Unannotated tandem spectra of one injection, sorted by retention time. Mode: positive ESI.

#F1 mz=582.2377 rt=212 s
M/Z | rel. int.
197.1184 | 18
210.1276 | 8
211.1330 | 100
212.1368 | 13

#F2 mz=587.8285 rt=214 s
M/Z | rel. int.
120.0803 | 7
183.1032 | 26
187.1417 | 14
196.1133 | 8
197.1179 | 100
198.1222 | 14
211.1340 | 23
212.1351 | 17
213.1378 | 5
229.1201 | 4
246.1133 | 6
344.1263 | 6
558.0165 | 9
586.0496 | 5

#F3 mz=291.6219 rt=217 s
M/Z | rel. int.
98.0564 | 6
106.0709 | 22
120.0792 | 6
146.0596 | 7
148.0739 | 8
183.1025 | 13
190.0492 | 5
196.1122 | 11
197.1177 | 100
198.1211 | 13
211.1324 | 28
212.1388 | 8
214.1199 | 18
229.1451 | 11

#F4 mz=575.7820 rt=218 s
M/Z | rel. int.
120.0816 | 17
182.0972 | 9
183.1022 | 100
211.1341 | 8
265.1541 | 8
385.2210 | 12
494.2490 | 16
495.2591 | 6

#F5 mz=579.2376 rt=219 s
M/Z | rel. int.
182.0958 | 4
183.1022 | 93
184.1055 | 18
197.1194 | 13
210.1280 | 7
211.1339 | 100
212.1358 | 11

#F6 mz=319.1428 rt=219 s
M/Z | rel. int.
110.0717 | 8
150.0379 | 6
166.0770 | 4
176.0186 | 5
183.1025 | 14
184.1088 | 10
195.1025 | 10
196.1124 | 18
197.1183 | 51
198.1211 | 14
210.1302 | 7
211.1339 | 100
212.1384 | 18
234.1274 | 7

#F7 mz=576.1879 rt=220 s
M/Z | rel. int.
182.0954 | 11
183.1028 | 100
184.1053 | 12
185.1659 | 5
197.1183 | 8
210.1262 | 8
211.1337 | 28
270.1346 | 4
452.2408 | 4

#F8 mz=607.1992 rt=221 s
M/Z | rel. int.
136.0752 | 46
187.1444 | 72
188.1464 | 11
197.1200 | 17
211.1341 | 29
215.1387 | 41
235.1412 | 100
236.1462 | 15
245.1878 | 14
263.1385 | 54
264.1433 | 9
346.1747 | 43
364.1865 | 43
459.2621 | 15

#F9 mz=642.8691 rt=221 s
M/Z | rel. int.
136.0754 | 31
181.0966 | 31
187.1430 | 28
195.0763 | 51
212.1025 | 63
255.1440 | 57
272.1692 | 32
278.1153 | 29
279.0967 | 29
294.1815 | 38
295.1403 | 100
296.1261 | 32
312.1899 | 37
408.2229 | 37

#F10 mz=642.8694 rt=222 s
M/Z | rel. int.
136.0760 | 71
187.1459 | 32
199.1059 | 39
211.1344 | 74
212.1027 | 89
255.1428 | 53
272.1686 | 34
278.1117 | 35
294.1836 | 56
295.1405 | 100
296.1409 | 39
312.1916 | 65
313.1521 | 37
322.1789 | 41

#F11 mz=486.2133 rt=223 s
M/Z | rel. int.
110.0718 | 5
182.0963 | 11
183.1022 | 100
184.1055 | 10
438.2969 | 6
484.2999 | 13

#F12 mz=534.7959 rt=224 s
M/Z | rel. int.
110.0703 | 8
157.1319 | 5
182.0948 | 11
183.1022 | 100
184.1050 | 12
195.0848 | 7
196.1118 | 5
197.1178 | 25
215.1405 | 4
217.1331 | 5
261.1547 | 6
292.1395 | 12

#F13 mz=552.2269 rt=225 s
M/Z | rel. int.
183.1029 | 33
184.1069 | 5
197.1191 | 30
198.1193 | 5
211.1349 | 22
234.1272 | 11
396.1770 | 7
424.1759 | 5
471.2593 | 10
472.2688 | 100
473.2717 | 31

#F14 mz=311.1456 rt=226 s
M/Z | rel. int.
106.0705 | 15
146.0602 | 6
182.0969 | 7
183.1035 | 12
195.1040 | 5
196.1109 | 18
197.1185 | 87
198.1210 | 17
210.1296 | 11
211.1334 | 100
212.1382 | 26
213.1435 | 5
225.1510 | 7
228.1372 | 10

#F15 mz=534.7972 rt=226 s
M/Z | rel. int.
110.0724 | 12
157.1349 | 13
183.1022 | 100
184.1066 | 13
187.1415 | 11
197.1209 | 12
204.1328 | 8
217.1336 | 12
225.0975 | 7
292.1400 | 24
372.1837 | 9
405.2203 | 13
475.2108 | 7
503.2538 | 9

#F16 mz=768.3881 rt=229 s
M/Z | rel. int.
136.0763 | 29
173.1279 | 21
183.1027 | 28
186.1216 | 100
198.0789 | 19
214.1168 | 70
215.1021 | 35
229.0940 | 22
232.1297 | 21
327.2017 | 24
329.1477 | 21
333.0586 | 19
346.1688 | 23
430.1910 | 21

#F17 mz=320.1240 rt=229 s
M/Z | rel. int.
146.0606 | 8
166.0798 | 5
182.0944 | 10
183.1010 | 18
184.1066 | 9
196.1109 | 13
197.1180 | 100
198.1229 | 12
211.1327 | 23
212.1362 | 6
228.1363 | 12

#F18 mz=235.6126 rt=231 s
M/Z | rel. int.
141.0597 | 6
144.0416 | 6
156.0437 | 8
166.0759 | 31
167.0823 | 11
172.0388 | 8
172.0768 | 7
181.0880 | 7
182.0966 | 16
183.1018 | 100
184.1073 | 13
185.1054 | 7
199.0712 | 23
224.1078 | 6

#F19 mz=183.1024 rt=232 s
M/Z | rel. int.
140.0624 | 6
141.0677 | 5
142.0747 | 4
153.0689 | 8
154.0765 | 10
164.0600 | 5
165.0688 | 18
166.0756 | 56
167.0760 | 22
168.0798 | 13
169.0621 | 10
180.0798 | 21
181.0864 | 68
183.1018 | 100

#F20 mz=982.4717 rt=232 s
M/Z | rel. int.
183.1035 | 10
199.1066 | 15
227.1024 | 37
229.1177 | 19
298.1374 | 15
356.1437 | 40
387.1875 | 11
455.2133 | 13
473.2236 | 100
474.2259 | 18
500.2676 | 11
676.3120 | 11
797.4044 | 48
798.4094 | 13

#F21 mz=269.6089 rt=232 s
M/Z | rel. int.
120.0766 | 6
135.0651 | 6
146.0631 | 6
166.0757 | 23
167.0813 | 8
168.0862 | 5
183.1016 | 100
184.1089 | 66
185.1125 | 8
199.0728 | 43
200.0754 | 6
216.1042 | 5
229.1002 | 5
232.1331 | 5

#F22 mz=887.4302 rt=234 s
M/Z | rel. int.
136.0768 | 76
199.1072 | 32
227.1036 | 49
231.1700 | 65
249.1582 | 28
296.1241 | 100
314.1345 | 87
681.3060 | 28
707.3644 | 28
762.8391 | 37
763.3345 | 34
828.3845 | 40
828.8867 | 29
887.4344 | 47

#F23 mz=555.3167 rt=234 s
M/Z | rel. int.
120.0816 | 30
182.0837 | 9
183.1016 | 48
197.1172 | 17
199.1783 | 11
211.1339 | 25
233.1653 | 35
261.1586 | 31
263.0600 | 100
264.0602 | 40
265.0568 | 11
295.1668 | 12
472.2717 | 13
553.2515 | 17

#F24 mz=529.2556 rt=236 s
M/Z | rel. int.
182.0972 | 6
183.1022 | 100
184.1061 | 13
195.1014 | 5
240.1234 | 37
241.1277 | 7

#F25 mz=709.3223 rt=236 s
M/Z | rel. int.
120.0813 | 100
167.0911 | 64
178.0604 | 54
195.0870 | 82
212.1029 | 50
229.0938 | 32
234.1226 | 55
262.1159 | 41
269.1575 | 34
308.1703 | 44
309.1197 | 49
423.1989 | 94
525.2474 | 35
570.2678 | 100

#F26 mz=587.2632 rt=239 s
M/Z | rel. int.
183.1030 | 100
184.1052 | 16
195.1040 | 23
197.1175 | 37
211.1341 | 36
212.1368 | 16
213.1208 | 17
278.1809 | 20
279.1263 | 17
281.1053 | 16
298.1287 | 40
299.1514 | 17
558.0202 | 44
570.3489 | 26

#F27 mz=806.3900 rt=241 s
M/Z | rel. int.
120.0818 | 25
187.1439 | 32
215.1391 | 20
219.1485 | 31
227.0664 | 24
245.0764 | 100
247.1422 | 24
326.1330 | 20
344.1448 | 80
361.1852 | 20
457.2293 | 22
773.3453 | 46
773.8442 | 36
774.3480 | 27

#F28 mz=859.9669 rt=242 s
M/Z | rel. int.
120.0823 | 15
159.0910 | 100
160.0934 | 17
233.1647 | 60
244.1640 | 78
245.1663 | 13
261.1585 | 32
322.1547 | 17
447.2384 | 23
555.3491 | 38
556.3528 | 17
669.3943 | 23
729.8932 | 18
782.4722 | 32

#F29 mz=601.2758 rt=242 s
M/Z | rel. int.
182.0952 | 9
183.1021 | 100
184.1053 | 13
197.1186 | 4
281.1371 | 4
312.1443 | 12

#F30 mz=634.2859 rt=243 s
M/Z | rel. int.
183.1022 | 72
184.1053 | 12
195.1015 | 8
207.1024 | 60
208.1044 | 11
225.1125 | 100
226.1158 | 14
237.1125 | 7
249.1124 | 15
291.1244 | 6
309.1337 | 15
327.1441 | 6
345.1554 | 18
514.2425 | 7

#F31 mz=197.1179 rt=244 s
M/Z | rel. int.
115.0535 | 3
129.0688 | 3
153.0692 | 4
154.0787 | 11
155.0843 | 57
156.0852 | 14
166.0777 | 17
168.0909 | 4
180.0801 | 3
181.0859 | 21
182.0930 | 50
183.0980 | 6
195.1030 | 13
197.1185 | 100

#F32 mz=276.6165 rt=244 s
M/Z | rel. int.
119.0720 | 5
169.0877 | 7
182.0953 | 12
183.1025 | 100
184.1065 | 16
197.1180 | 24
198.1225 | 5

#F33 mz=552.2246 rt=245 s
M/Z | rel. int.
196.1118 | 7
197.1180 | 100
198.1212 | 16
262.0528 | 9
263.0585 | 91
264.0604 | 12

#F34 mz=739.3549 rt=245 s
M/Z | rel. int.
120.0813 | 46
129.1027 | 38
130.0660 | 60
147.1110 | 39
159.0915 | 43
183.1037 | 39
211.1441 | 36
219.1340 | 46
256.1439 | 40
284.1400 | 40
357.2474 | 41
429.2720 | 52
493.7861 | 36
739.3530 | 100

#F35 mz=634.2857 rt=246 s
M/Z | rel. int.
177.0555 | 7
183.1027 | 51
184.1061 | 14
197.1178 | 16
207.1020 | 16
211.1034 | 11
211.1308 | 19
224.1058 | 7
225.1135 | 100
226.1176 | 22
235.1356 | 15
345.1539 | 22
385.1710 | 7
498.2531 | 7

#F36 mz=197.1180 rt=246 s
M/Z | rel. int.
153.0690 | 5
154.0772 | 15
155.0839 | 65
156.0882 | 7
165.0646 | 3
166.0766 | 11
167.0830 | 6
168.0910 | 8
180.0804 | 6
181.0882 | 22
182.0943 | 56
183.0959 | 9
195.1019 | 11
197.1174 | 100

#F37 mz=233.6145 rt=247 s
M/Z | rel. int.
144.0452 | 5
162.0549 | 4
165.0707 | 7
166.0760 | 27
167.0769 | 5
168.0807 | 5
180.0800 | 5
181.0880 | 12
182.0950 | 21
183.1020 | 100
184.1074 | 8
197.1189 | 9
198.0681 | 5
199.0724 | 15

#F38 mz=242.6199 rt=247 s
M/Z | rel. int.
92.0546 | 4
116.0550 | 5
144.0445 | 5
166.0749 | 21
167.0807 | 7
168.0878 | 4
169.0875 | 5
172.0378 | 5
181.0874 | 6
182.0959 | 12
183.1029 | 100
184.1071 | 12
197.1178 | 7
199.0724 | 19

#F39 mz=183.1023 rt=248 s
M/Z | rel. int.
116.0597 | 5
140.0616 | 5
141.0701 | 4
143.0741 | 4
153.0688 | 5
154.0758 | 6
165.0697 | 12
166.0758 | 65
167.0760 | 28
168.0789 | 17
169.0633 | 4
180.0805 | 16
181.0863 | 70
183.1023 | 100

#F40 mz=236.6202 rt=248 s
M/Z | rel. int.
165.0690 | 6
166.0753 | 28
167.0805 | 8
181.0869 | 8
182.0953 | 10
183.1021 | 100
184.1065 | 20
199.0729 | 17

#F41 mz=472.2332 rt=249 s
M/Z | rel. int.
182.0960 | 11
183.1023 | 100
184.1055 | 16

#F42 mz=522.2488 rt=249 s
M/Z | rel. int.
233.1180 | 14
234.1252 | 33
235.1289 | 5
266.1158 | 3
522.2484 | 100

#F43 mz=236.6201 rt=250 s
M/Z | rel. int.
165.0709 | 9
166.0748 | 26
167.0793 | 8
168.0813 | 7
181.0844 | 4
182.0968 | 13
183.1023 | 100
184.1059 | 31
199.0743 | 16

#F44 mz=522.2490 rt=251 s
M/Z | rel. int.
183.1024 | 3
211.1339 | 3
212.1371 | 2
233.1186 | 21
234.1252 | 46
235.1302 | 8
266.1154 | 5
522.2488 | 100

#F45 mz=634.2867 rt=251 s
M/Z | rel. int.
183.1021 | 36
184.1058 | 6
207.1025 | 11
225.1129 | 19
344.1480 | 7
345.1545 | 100
346.1579 | 23

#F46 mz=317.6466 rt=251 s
M/Z | rel. int.
168.0909 | 11
172.0397 | 18
182.0975 | 8
183.1024 | 66
184.1055 | 10
193.0863 | 8
195.1040 | 21
196.1089 | 35
197.1163 | 15
207.1023 | 13
221.1145 | 8
225.1132 | 100
226.1179 | 18
237.1150 | 7

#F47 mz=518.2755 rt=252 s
M/Z | rel. int.
183.1020 | 31
184.1058 | 7
196.1114 | 4
197.1174 | 22
210.1274 | 7
211.1335 | 100
212.1358 | 14
233.1195 | 16
234.1250 | 23
235.1304 | 4

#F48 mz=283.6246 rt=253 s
M/Z | rel. int.
119.0740 | 5
183.1045 | 9
196.1126 | 13
197.1178 | 100
198.1205 | 16
211.1335 | 19
212.1402 | 8

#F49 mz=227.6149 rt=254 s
M/Z | rel. int.
91.0534 | 4
116.0498 | 5
144.0441 | 4
165.0704 | 5
166.0756 | 32
167.0766 | 10
168.0797 | 5
172.0383 | 6
180.0810 | 5
181.0864 | 8
182.0959 | 12
183.1022 | 100
184.1069 | 13
199.0742 | 12

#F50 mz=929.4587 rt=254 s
M/Z | rel. int.
136.0750 | 55
181.0958 | 23
183.1022 | 62
197.1175 | 26
233.1633 | 61
244.0961 | 22
245.1842 | 70
261.1594 | 100
292.1283 | 23
327.1292 | 29
374.2441 | 46
506.2157 | 35
618.2498 | 25
863.9091 | 22

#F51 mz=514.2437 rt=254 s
M/Z | rel. int.
197.1180 | 11
210.1271 | 7
211.1335 | 100
212.1364 | 12

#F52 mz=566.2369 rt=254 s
M/Z | rel. int.
195.1024 | 45
196.1088 | 36
197.1136 | 6
211.1334 | 13
276.0677 | 5
277.0743 | 100
278.0768 | 15

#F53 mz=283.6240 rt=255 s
M/Z | rel. int.
155.0846 | 5
166.0724 | 4
172.0363 | 6
181.0830 | 6
182.0967 | 22
183.1030 | 100
184.1059 | 17
195.1067 | 4
197.1179 | 7
200.0632 | 4

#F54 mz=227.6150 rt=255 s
M/Z | rel. int.
92.0554 | 5
116.0501 | 6
144.0444 | 8
146.0603 | 4
165.0698 | 5
166.0764 | 29
167.0789 | 7
172.0386 | 8
181.0874 | 14
182.0940 | 13
183.1021 | 100
184.1068 | 16
199.0743 | 12

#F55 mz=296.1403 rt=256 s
M/Z | rel. int.
120.0808 | 10
182.0947 | 10
183.1021 | 24
184.1064 | 4
196.1120 | 9
197.1179 | 100
198.1214 | 16
230.1530 | 13

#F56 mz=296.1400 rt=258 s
M/Z | rel. int.
120.0816 | 20
168.0943 | 8
182.0951 | 10
183.1029 | 45
184.1051 | 7
196.1104 | 18
197.1175 | 100
198.1209 | 15
201.0596 | 6
209.1178 | 10
210.1253 | 7
220.1113 | 6
230.1531 | 10
235.1319 | 6

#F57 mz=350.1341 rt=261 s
M/Z | rel. int.
178.0849 | 4
196.1119 | 15
197.1180 | 52
198.1223 | 5
210.1270 | 6
211.1338 | 100
212.1379 | 13
341.1643 | 8

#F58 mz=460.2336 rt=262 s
M/Z | rel. int.
183.1024 | 20
196.1113 | 9
197.1175 | 100
198.1208 | 14

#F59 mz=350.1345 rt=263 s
M/Z | rel. int.
94.0721 | 10
113.0691 | 10
116.9878 | 9
145.0653 | 13
181.0798 | 9
183.1022 | 50
184.1048 | 12
196.1073 | 12
197.1154 | 32
198.1202 | 9
211.1339 | 100
212.1401 | 35
276.1492 | 11
332.1729 | 9

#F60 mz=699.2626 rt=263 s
M/Z | rel. int.
183.1044 | 11
197.1202 | 6
210.1284 | 5
211.0989 | 11
211.1333 | 100
212.1359 | 21
235.1338 | 9
263.0602 | 10
524.2643 | 5

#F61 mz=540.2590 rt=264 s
M/Z | rel. int.
183.1025 | 5
220.1090 | 12
234.1269 | 9
235.1334 | 100
236.1392 | 29
237.1455 | 6
483.3567 | 5
540.2587 | 48

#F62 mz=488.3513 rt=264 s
M/Z | rel. int.
172.0431 | 5
183.1021 | 50
184.1068 | 7
197.1177 | 14
199.0959 | 5
318.2786 | 100
319.2816 | 25
320.2908 | 7
335.3025 | 6
389.3523 | 43
390.3537 | 7
406.3801 | 42
407.3816 | 10

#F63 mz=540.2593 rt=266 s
M/Z | rel. int.
220.1102 | 13
234.1270 | 8
235.1333 | 100
236.1398 | 48
237.1447 | 7
268.1310 | 4
398.1962 | 31
399.1988 | 9
426.1921 | 9
540.2584 | 48

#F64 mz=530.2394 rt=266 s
M/Z | rel. int.
183.1023 | 26
184.0872 | 7
197.1183 | 4
224.1063 | 6
225.1127 | 100
226.1158 | 18

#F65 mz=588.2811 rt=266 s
M/Z | rel. int.
183.1022 | 83
220.1119 | 28
221.1160 | 15
233.1186 | 15
235.1317 | 14
255.1232 | 21
261.1120 | 51
279.1236 | 20
280.1285 | 13
281.1396 | 87
282.1422 | 16
299.1500 | 100
300.1516 | 19
522.2517 | 14

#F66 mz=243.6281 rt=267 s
M/Z | rel. int.
166.0763 | 4
181.0863 | 5
182.0955 | 16
183.1024 | 100
184.1060 | 15
196.1102 | 5
197.1182 | 35
198.1216 | 9

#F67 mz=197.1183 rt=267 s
M/Z | rel. int.
153.0695 | 4
154.0763 | 15
155.0844 | 60
156.0877 | 8
166.0765 | 13
167.0810 | 6
168.0931 | 5
169.0987 | 4
180.0815 | 6
181.0873 | 28
182.0941 | 49
183.0991 | 9
195.1036 | 9
197.1183 | 100

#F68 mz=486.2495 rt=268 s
M/Z | rel. int.
196.1118 | 13
197.1183 | 100
198.1215 | 19

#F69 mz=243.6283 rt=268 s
M/Z | rel. int.
166.0720 | 4
181.0865 | 7
182.0960 | 25
183.1022 | 100
184.1064 | 14
196.1107 | 5
197.1185 | 32
198.1231 | 6

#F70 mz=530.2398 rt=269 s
M/Z | rel. int.
183.1025 | 29
184.0869 | 8
224.1075 | 6
225.1131 | 100
226.1167 | 16

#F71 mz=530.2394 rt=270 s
M/Z | rel. int.
183.1026 | 32
184.0867 | 8
224.1068 | 9
225.1127 | 100
226.1159 | 15

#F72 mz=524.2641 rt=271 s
M/Z | rel. int.
220.1094 | 8
234.1265 | 7
235.1335 | 100
236.1389 | 34
237.1456 | 4
524.2644 | 58

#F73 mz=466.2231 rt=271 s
M/Z | rel. int.
182.0950 | 5
183.1024 | 38
196.1120 | 6
197.1179 | 100
198.1221 | 12

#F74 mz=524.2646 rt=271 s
M/Z | rel. int.
197.1180 | 8
220.1093 | 9
234.1268 | 9
235.1332 | 100
236.1404 | 35
237.1439 | 6
268.1313 | 4
524.2649 | 61

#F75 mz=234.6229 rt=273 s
M/Z | rel. int.
91.0484 | 7
116.0497 | 11
144.0477 | 12
155.0829 | 6
166.0756 | 9
172.0396 | 17
181.0880 | 20
182.0940 | 32
183.1029 | 100
184.1070 | 18
196.1103 | 11
197.1179 | 96
198.1224 | 15
200.1063 | 10

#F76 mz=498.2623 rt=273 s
M/Z | rel. int.
110.0721 | 11
156.0767 | 17
183.1021 | 7
196.1107 | 6
197.1180 | 28
210.1277 | 9
211.1339 | 100
212.1356 | 11
413.2666 | 7
416.2902 | 6

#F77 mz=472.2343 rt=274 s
M/Z | rel. int.
182.0960 | 10
183.1025 | 100
184.1053 | 12
197.1186 | 8
211.0970 | 7
211.1332 | 23
212.1371 | 6
225.1132 | 8

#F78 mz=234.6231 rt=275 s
M/Z | rel. int.
92.0558 | 6
99.0642 | 7
122.0672 | 8
146.0595 | 7
163.0606 | 7
166.0817 | 9
181.0850 | 18
182.0952 | 31
183.1009 | 100
184.1055 | 11
197.1172 | 45
198.1146 | 5
199.1581 | 5
200.0956 | 5

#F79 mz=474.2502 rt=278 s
M/Z | rel. int.
183.1029 | 77
184.1067 | 12
196.1113 | 8
197.1187 | 100
198.1221 | 16
211.1351 | 16
459.2264 | 8
474.2499 | 68

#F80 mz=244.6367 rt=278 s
M/Z | rel. int.
99.0633 | 6
121.1052 | 4
131.0694 | 4
147.0677 | 7
162.0559 | 4
164.0379 | 5
171.1017 | 9
182.0955 | 30
183.1034 | 100
184.1061 | 20
197.1179 | 15
200.1042 | 4
205.1171 | 4

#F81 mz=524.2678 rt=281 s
M/Z | rel. int.
220.1111 | 9
234.1279 | 9
235.1348 | 100
236.1407 | 39
237.1451 | 5
524.2674 | 68

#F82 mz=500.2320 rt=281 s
M/Z | rel. int.
197.1192 | 31
198.1223 | 5
211.0984 | 20
211.1347 | 100
212.1380 | 19

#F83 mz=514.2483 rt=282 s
M/Z | rel. int.
183.1037 | 28
184.0882 | 7
224.1082 | 5
225.1145 | 100
226.1178 | 14

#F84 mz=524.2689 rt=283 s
M/Z | rel. int.
220.1113 | 8
234.1282 | 40
235.1349 | 100
236.1414 | 34
237.1451 | 5
396.1839 | 25
397.1872 | 10
424.1782 | 8
522.2524 | 31
524.2679 | 61

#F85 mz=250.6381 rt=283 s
M/Z | rel. int.
182.0965 | 4
196.1133 | 16
197.1199 | 100
198.1233 | 15
211.1350 | 11

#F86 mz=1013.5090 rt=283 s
M/Z | rel. int.
211.0987 | 25
211.1351 | 39
212.1384 | 6
225.1146 | 17
482.2210 | 5
499.2614 | 8
500.2678 | 100
501.2715 | 32
502.2822 | 14
503.2849 | 4

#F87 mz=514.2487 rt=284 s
M/Z | rel. int.
183.1040 | 31
184.0880 | 8
224.1087 | 8
225.1148 | 100
226.1182 | 14

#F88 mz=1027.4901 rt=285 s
M/Z | rel. int.
210.0923 | 7
211.0991 | 89
212.1035 | 11
224.1087 | 14
225.1147 | 100
226.1172 | 11
241.1116 | 5
482.2225 | 17
499.2307 | 5
500.2323 | 50
501.2362 | 13
522.2115 | 8
524.2684 | 4
552.2217 | 6

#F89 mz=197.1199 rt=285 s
M/Z | rel. int.
153.0704 | 5
154.0774 | 15
155.0847 | 65
156.0896 | 8
166.0766 | 10
167.0821 | 6
168.0906 | 5
180.0812 | 6
181.0885 | 26
182.0966 | 62
183.0984 | 9
195.1048 | 7
197.1199 | 100

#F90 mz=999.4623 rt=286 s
M/Z | rel. int.
197.1204 | 41
198.1243 | 8
210.0940 | 7
211.0994 | 100
212.1025 | 15
225.1152 | 6
482.2220 | 19
483.2259 | 5
500.2337 | 32
501.2375 | 10
502.2453 | 5

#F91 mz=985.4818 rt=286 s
M/Z | rel. int.
196.1139 | 7
197.1198 | 100
198.1235 | 16
210.0938 | 5
211.0993 | 75
212.1019 | 10
482.2247 | 12
483.2286 | 5
484.2419 | 5
488.3049 | 6
500.2320 | 22
501.2381 | 9
502.2406 | 4

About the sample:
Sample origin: Mus musculus
MS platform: impact
Material: caecum tissue
Health: healthy
Method: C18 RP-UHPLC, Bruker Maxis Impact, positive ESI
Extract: methanol-water (1:1)
Study: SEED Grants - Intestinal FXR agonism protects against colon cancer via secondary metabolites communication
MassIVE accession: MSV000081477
